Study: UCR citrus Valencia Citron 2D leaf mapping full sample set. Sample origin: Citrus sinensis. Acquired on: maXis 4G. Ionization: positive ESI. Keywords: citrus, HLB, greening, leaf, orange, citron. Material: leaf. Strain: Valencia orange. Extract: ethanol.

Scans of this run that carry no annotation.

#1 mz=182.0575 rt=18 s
159.968; I=100 / 141.957; I=72 / 182.055; I=30 / 130.963; I=17 / 113.963; I=15 / 90.948; I=8 / 131.971; I=7 / 160.970; I=7 / 161.033; I=7 / 97.969; I=7 / 157.980; I=6 / 106.939; I=5 / 84.959; I=4 / 129.033; I=4 / 88.930; I=4 / 118.942; I=4 / 170.989; I=4 / 124.950; I=4

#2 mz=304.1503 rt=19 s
286.142; I=100 / 304.154; I=93 / 185.092; I=77 / 174.970; I=57 / 287.142; I=32 / 132.023; I=28 / 132.957; I=28 / 105.035; I=27 / 114.054; I=27 / 241.972; I=24 / 236.952; I=21 / 264.964; I=21 / 287.984; I=21 / 186.089; I=20 / 282.972; I=20 / 213.167; I=19 / 237.054; I=18 / 163.059; I=17

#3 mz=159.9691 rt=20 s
159.969; I=100 / 141.957; I=89 / 131.972; I=42 / 113.966; I=40 / 120.008; I=30 / 138.033; I=30 / 118.945; I=24 / 95.087; I=23 / 89.941; I=21 / 117.955; I=21 / 141.033; I=19 / 87.921; I=17 / 130.967; I=16 / 147.967; I=16 / 90.949; I=12 / 115.937; I=12

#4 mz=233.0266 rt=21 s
233.024; I=100 / 146.960; I=17 / 90.949; I=12 / 191.000; I=12 / 200.045; I=12 / 170.081; I=11 / 192.970; I=11 / 209.050; I=10 / 141.960; I=10 / 182.999; I=10 / 173.981; I=9 / 209.961; I=9 / 215.005; I=9 / 147.010; I=9 / 163.025; I=9 / 202.039; I=9 / 198.153; I=8 / 209.010; I=8

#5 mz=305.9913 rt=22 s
304.149; I=100 / 286.135; I=55 / 282.973; I=31 / 174.970; I=30 / 305.989; I=24 / 236.969; I=20 / 140.963; I=19 / 155.973; I=18 / 150.967; I=16 / 203.100; I=15 / 220.959; I=14 / 120.960; I=13 / 287.976; I=13 / 114.945; I=13 / 123.080; I=12 / 157.098; I=12 / 237.027; I=12 / 259.992; I=12

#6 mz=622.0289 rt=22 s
622.031; I=100 / 540.007; I=13 / 409.071; I=9 / 247.931; I=8 / 245.939; I=7 / 289.939; I=5 / 177.056; I=5 / 558.005; I=5 / 229.915; I=4 / 243.943; I=4 / 333.948; I=4 / 227.926; I=3 / 287.941; I=3 / 477.977; I=3 / 225.931; I=3 / 274.930; I=3 / 382.067; I=3 / 228.919; I=3

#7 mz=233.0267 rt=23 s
233.027; I=100 / 190.994; I=23 / 166.024; I=12 / 105.933; I=12 / 141.957; I=11 / 166.949; I=11 / 168.921; I=11 / 84.960; I=11 / 101.029; I=10 / 209.010; I=10 / 214.111; I=9 / 227.988; I=9 / 130.941; I=8 / 186.934; I=8 / 211.960; I=8 / 214.014; I=8 / 124.939; I=8 / 159.967; I=8

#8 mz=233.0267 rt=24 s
233.026; I=100 / 159.970; I=20 / 191.000; I=18 / 205.001; I=16 / 206.939; I=15 / 158.966; I=11 / 173.001; I=11 / 205.954; I=11 / 177.020; I=11 / 190.971; I=10 / 130.967; I=10 / 143.956; I=10 / 186.991; I=10 / 205.038; I=10 / 137.956; I=9 / 170.938; I=9 / 173.084; I=9 / 163.027; I=9

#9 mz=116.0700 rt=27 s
116.070; I=100 / 109.958; I=9

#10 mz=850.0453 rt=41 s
808.005; I=100 / 850.053; I=26 / 247.941; I=11 / 431.944; I=11 / 809.018; I=10 / 725.409; I=10 / 319.930; I=9 / 320.340; I=9 / 745.266; I=9 / 687.892; I=9 / 206.975; I=8 / 635.957; I=8 / 177.055; I=7 / 185.955; I=7 / 781.019; I=7 / 458.756; I=7 / 598.748; I=7 / 807.907; I=7

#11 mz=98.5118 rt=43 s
96.008; I=100 / 87.005; I=54 / 77.996; I=17 / 88.002; I=15 / 90.007; I=12 / 90.950; I=8

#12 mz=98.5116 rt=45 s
87.003; I=100 / 96.007; I=30 / 77.997; I=24 / 88.022; I=9 / 86.004; I=8
